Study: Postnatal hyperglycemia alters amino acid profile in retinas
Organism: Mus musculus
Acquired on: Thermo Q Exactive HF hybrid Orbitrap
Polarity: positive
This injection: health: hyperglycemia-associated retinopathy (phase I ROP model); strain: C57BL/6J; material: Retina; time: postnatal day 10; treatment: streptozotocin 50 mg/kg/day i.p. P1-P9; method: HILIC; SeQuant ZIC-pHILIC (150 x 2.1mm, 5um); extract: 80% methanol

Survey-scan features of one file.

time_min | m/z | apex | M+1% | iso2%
8.31 | 105.0428 | 8.2e4 | - | -
8.31 | 205.0454 | 5.7e4 | - | -
8.31 | 162.9842 | 4.6e4 | - | -
8.31 | 266.1524 | 4.3e4 | - | -
8.31 | 268.0782 | 3.6e4 | - | -
8.31 | 138.0841 | 3.6e4 | - | -
8.33 | 166.0862 | 4.0e5 | 7 | -
8.33 | 282.0484 | 2.7e5 | 11 | 8
8.33 | 112.0725 | 1.4e5 | - | -
8.33 | 112.0300 | 1.3e5 | - | -
8.33 | 244.1633 | 1.3e5 | - | -
8.33 | 244.0256 | 1.2e5 | - | -
8.33 | 246.1577 | 4.1e4 | - | -
8.33 | 191.1025 | 3.7e4 | - | -
8.36 | 94.0406 | 4.5e4 | - | -
8.36 | 267.0714 | 4.4e4 | - | -
8.38 | 246.1638 | 3.4e5 | - | -
8.38 | 120.1022 | 3.0e5 | 5 | -
8.38 | 348.0660 | 7.5e4 | - | -
8.38 | 175.0226 | 5.3e4 | - | -
8.40 | 128.9537 | 2.5e5 | - | -
8.40 | 288.0564 | 2.4e5 | 11 | -
8.40 | 162.1125 | 8.1e4 | - | -
8.40 | 372.0387 | 3.9e4 | - | -
8.40 | 95.0246 | 3.4e4 | - | -
8.42 | 194.0480 | 1.7e5 | - | -
8.42 | 245.0899 | 1.6e5 | - | -
8.42 | 127.0728 | 1.5e5 | - | -
8.42 | 113.0480 | 1.3e5 | - | -
8.44 | 112.0721 | 1.8e5 | - | -
8.44 | 244.1610 | 1.7e5 | - | -
8.44 | 197.0044 | 7.6e4 | - | -
8.44 | 180.0443 | 6.9e4 | - | -
8.47 | 136.0428 | 4.4e5 | - | -
8.47 | 205.1180 | 6.5e4 | - | -
8.47 | 137.9839 | 3.5e4 | - | -
8.49 | 152.0901 | 3.0e5 | - | -
8.49 | 114.0918 | 2.5e5 | - | -
8.49 | 192.0500 | 1.2e5 | - | -
8.49 | 179.0483 | 1.1e5 | - | -
8.52 | 152.0222 | 4.1e5 | - | -
8.52 | 267.0585 | 2.5e5 | 10 | -
8.52 | 127.1232 | 7.4e4 | - | -
8.52 | 289.0403 | 4.5e4 | - | -
8.54 | 245.0765 | 8.6e4 | - | -
8.54 | 194.1022 | 4.5e4 | - | -
8.54 | 396.1391 | 4.0e4 | - | -
8.54 | 418.1081 | 3.7e4 | - | -
8.56 | 152.1582 | 7.2e4 | - | -
8.56 | 786.1648 | 6.9e4 | - | -
8.56 | 442.1193 | 5.7e4 | - | -
8.56 | 197.0531 | 4.1e4 | - | -
8.59 | 135.0302 | 3.0e5 | - | -
8.59 | 217.0680 | 1.5e5 | - | -
8.59 | 179.0483 | 1.1e5 | - | -
8.59 | 173.9980 | 1.0e5 | - | -
8.59 | 151.9883 | 6.6e4 | - | -
8.59 | 212.1124 | 4.4e4 | - | -
8.61 | 175.0712 | 4.1e5 | 6 | -
8.61 | 152.0892 | 4.0e5 | - | -
8.61 | 158.0447 | 1.6e5 | - | -
8.61 | 122.0715 | 1.4e5 | - | -
8.61 | 238.0741 | 8.1e4 | - | -
8.61 | 174.0813 | 7.6e4 | - | -
8.61 | 356.1463 | 6.2e4 | 24 | -
8.61 | 127.0770 | 5.9e4 | - | -
8.61 | 99.0558 | 5.3e4 | - | -
8.61 | 188.1279 | 4.2e4 | - | -
8.61 | 128.0475 | 4.0e4 | - | -
8.61 | 164.0669 | 3.7e4 | - | -
8.61 | 213.0944 | 3.6e4 | - | -
8.63 | 215.0649 | 4.2e5 | 6 | -
8.63 | 175.0357 | 1.6e5 | - | -
8.63 | 173.9966 | 1.2e5 | - | -
8.63 | 363.1443 | 6.7e4 | - | -
8.63 | 430.1568 | 6.5e4 | - | -
8.63 | 149.0235 | 4.3e4 | - | -
8.63 | 271.0223 | 3.4e4 | - | -
8.63 | 324.9809 | 3.4e4 | - | -
8.66 | 135.0302 | 3.7e5 | - | -
8.66 | 347.0697 | 1.3e5 | - | -
8.66 | 385.1262 | 1.2e5 | - | -
8.66 | 192.0105 | 5.3e4 | - | -
8.66 | 272.0563 | 4.8e4 | - | -
8.68 | 153.0406 | 2.7e5 | - | -
8.68 | 110.0353 | 1.9e5 | - | -
8.68 | 155.0101 | 1.3e5 | - | -
8.68 | 560.1201 | 1.2e5 | - | -
8.68 | 104.0908 | 1.1e5 | - | -
8.68 | 218.0023 | 1.1e5 | - | -
8.68 | 304.1029 | 8.3e4 | - | -
8.68 | 244.1110 | 7.8e4 | - | -
8.68 | 188.1026 | 7.6e4 | - | -
8.68 | 193.0830 | 7.1e4 | - | -
8.68 | 152.5767 | 3.5e4 | - | -
8.68 | 454.1553 | 3.5e4 | - | -
8.68 | 151.5391 | 3.4e4 | - | -
8.70 | 197.1143 | 2.1e5 | - | -
8.70 | 341.0616 | 1.3e5 | 15 | -
8.70 | 326.0849 | 1.3e5 | - | -
8.70 | 203.1387 | 9.6e4 | - | -
8.70 | 127.0758 | 9.0e4 | 16 | -
8.70 | 196.0966 | 5.8e4 | - | -
8.70 | 210.0606 | 3.5e4 | - | -
8.70 | 498.1192 | 3.4e4 | - | -
8.72 | 174.0795 | 1.1e5 | - | -
8.72 | 222.7935 | 3.8e4 | - | -
8.74 | 152.0240 | 2.2e5 | - | -
8.74 | 218.1215 | 4.5e4 | - | -
8.74 | 876.1189 | 4.2e4 | - | -
8.74 | 153.0934 | 3.8e4 | - | -
8.74 | 765.3978 | 3.3e4 | - | -
8.76 | 145.9856 | 7.7e4 | - | -
8.76 | 105.0681 | 6.7e4 | - | -
8.76 | 203.1024 | 6.3e4 | - | -
8.76 | 429.2456 | 4.1e4 | - | -
8.76 | 164.9813 | 3.4e4 | - | -
8.76 | 151.9208 | 3.4e4 | - | -
8.78 | 759.2298 | 2.1e5 | 42 | -
8.78 | 121.0320 | 1.1e5 | - | -
8.78 | 176.1279 | 5.9e4 | - | -
8.78 | 151.9543 | 4.8e4 | - | -
8.78 | 191.0158 | 4.4e4 | - | -
8.78 | 395.1284 | 3.4e4 | - | -
8.81 | 118.1094 | 2.0e5 | - | -
8.81 | 130.0592 | 1.9e5 | - | -
8.81 | 130.1128 | 1.7e5 | 8 | -
8.81 | 198.1235 | 6.8e4 | - | -
8.81 | 130.9666 | 6.2e4 | - | -
8.81 | 222.0971 | 5.9e4 | - | -
8.81 | 479.1123 | 4.0e4 | - | -
8.84 | 328.0624 | 2.0e5 | 12 | -
8.84 | 435.1482 | 1.6e5 | 17 | -
8.84 | 104.0522 | 1.5e5 | - | -
8.84 | 204.0865 | 1.3e5 | - | -
8.84 | 332.1924 | 1.2e5 | 17 | -
8.84 | 275.1491 | 1.2e5 | - | -
8.84 | 610.0927 | 1.1e5 | 19 | -
8.84 | 244.0788 | 9.6e4 | - | -
8.84 | 156.0766 | 6.3e4 | - | -
8.84 | 216.1228 | 4.5e4 | - | -
8.84 | 131.0834 | 4.1e4 | - | -
8.86 | 118.0636 | 3.9e5 | - | -
8.86 | 152.0235 | 3.3e5 | - | -
8.86 | 270.1444 | 2.7e5 | 15 | -
8.86 | 257.0740 | 8.8e4 | - | -
8.86 | 134.0812 | 8.3e4 | - | -
8.86 | 341.1737 | 6.9e4 | - | -
8.86 | 262.1031 | 6.3e4 | - | -
8.86 | 288.2024 | 5.1e4 | - | -
8.86 | 162.0499 | 4.9e4 | - | -
8.86 | 188.0541 | 4.1e4 | - | -
8.86 | 473.1042 | 3.5e4 | - | -
8.86 | 207.6265 | 3.4e4 | - | -
8.89 | 246.0945 | 4.7e4 | - | -
8.91 | 284.1834 | 2.2e5 | - | -
8.91 | 413.1777 | 1.4e5 | 19 | -
8.91 | 124.1247 | 1.2e5 | - | -
8.91 | 72.0924 | 9.9e4 | - | -
8.91 | 212.1498 | 7.8e4 | - | -
8.91 | 310.1142 | 7.4e4 | - | -
8.91 | 170.1319 | 4.0e4 | - | -
8.93 | 347.1071 | 2.1e5 | 15 | -
8.93 | 116.0478 | 1.5e5 | - | -
8.93 | 124.0751 | 1.3e5 | - | -
8.93 | 206.1020 | 5.9e4 | - | -
8.93 | 306.1760 | 4.0e4 | - | -
8.93 | 214.1264 | 3.9e4 | - | -
8.93 | 356.2177 | 3.6e4 | - | -
8.95 | 329.1738 | 8.3e4 | - | -
8.95 | 76.0886 | 4.2e4 | - | -
8.97 | 159.1126 | 3.8e5 | 7 | -
8.97 | 268.1035 | 2.5e5 | - | -
8.97 | 166.0860 | 2.4e5 | - | -
8.97 | 152.0234 | 2.3e5 | - | -
8.97 | 152.0911 | 2.2e5 | - | -
8.97 | 119.0834 | 1.8e5 | - | -
8.97 | 224.1125 | 1.3e5 | - | -
8.97 | 165.1265 | 1.0e5 | - | -
8.97 | 73.0774 | 1.0e5 | - | -
8.97 | 495.1865 | 9.3e4 | - | -
8.97 | 307.0777 | 9.2e4 | - | -
8.97 | 96.0813 | 8.9e4 | - | -
8.97 | 113.0350 | 8.4e4 | - | -
8.97 | 168.0765 | 7.9e4 | - | -
8.97 | 388.0723 | 7.7e4 | - | -
8.97 | 180.1592 | 6.6e4 | - | -
8.97 | 245.1605 | 6.6e4 | - | -
8.97 | 112.0873 | 6.3e4 | - | -
8.97 | 97.0766 | 5.9e4 | - | -
8.97 | 213.0940 | 5.8e4 | - | -
8.97 | 98.0718 | 5.7e4 | - | -
8.97 | 419.3151 | 5.5e4 | - | -
8.97 | 935.5013 | 4.5e4 | - | -
8.97 | 734.5691 | 4.1e4 | - | -
8.97 | 218.1385 | 4.1e4 | - | -
8.97 | 291.1179 | 3.5e4 | - | -
8.97 | 109.0765 | 3.3e4 | - | -
9.00 | 517.1689 | 2.4e5 | 20 | -
9.00 | 192.1227 | 1.1e5 | - | -
